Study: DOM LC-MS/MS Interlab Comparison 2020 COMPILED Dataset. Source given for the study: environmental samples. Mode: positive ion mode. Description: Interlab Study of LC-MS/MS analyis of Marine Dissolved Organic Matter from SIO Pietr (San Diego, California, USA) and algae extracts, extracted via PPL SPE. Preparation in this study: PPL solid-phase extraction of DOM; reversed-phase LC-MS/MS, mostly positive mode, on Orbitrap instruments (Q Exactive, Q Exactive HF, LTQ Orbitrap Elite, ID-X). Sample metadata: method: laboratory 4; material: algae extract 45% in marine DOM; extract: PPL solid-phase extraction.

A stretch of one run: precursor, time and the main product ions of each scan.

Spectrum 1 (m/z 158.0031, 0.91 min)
[67.033:5]
[106.992:36]
[125.003:100]

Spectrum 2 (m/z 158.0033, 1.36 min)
[64.078:3]
[65.035:3]
[65.096:3]
[90.897:3]
[106.992:38]
[120.091:3]
[125.003:100]
[138.174:3]
[148.054:3]
[152.998:6]
[158.003:5]

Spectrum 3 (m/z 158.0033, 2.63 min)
[52.916:5]
[66.928:5]
[68.906:6]
[72.995:6]
[87.063:6]
[92.117:5]
[93.118:6]
[100.019:6]
[104.937:6]
[106.992:32]
[114.119:7]
[122.161:6]
[125.003:100]
[137.993:6]
[138.094:7]
[158.002:10]

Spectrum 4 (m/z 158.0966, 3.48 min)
[54.069:4]
[106.992:16]
[110.980:4]
[125.003:40]
[138.167:4]
[158.097:100]

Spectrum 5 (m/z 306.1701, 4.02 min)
[58.906:4]
[92.893:5]
[110.912:4]
[134.917:4]
[135.893:5]
[147.850:5]
[156.985:4]
[181.786:5]
[193.841:5]
[274.145:26]
[288.135:5]
[288.162:17]
[306.172:100]

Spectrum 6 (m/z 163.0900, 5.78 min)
[51.005:6]
[64.023:7]
[69.003:7]
[76.019:7]
[102.073:7]
[116.966:7]
[139.982:23]
[163.087:100]

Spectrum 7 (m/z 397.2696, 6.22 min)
[57.939:48]
[76.925:55]
[93.067:49]
[127.943:53]
[130.049:49]
[137.015:56]
[137.851:49]
[157.174:57]
[216.820:55]
[267.114:56]
[298.258:100]
[336.311:53]
[380.267:99]

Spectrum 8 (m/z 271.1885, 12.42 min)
[163.864:6]
[185.861:6]
[254.890:6]
[271.188:100]
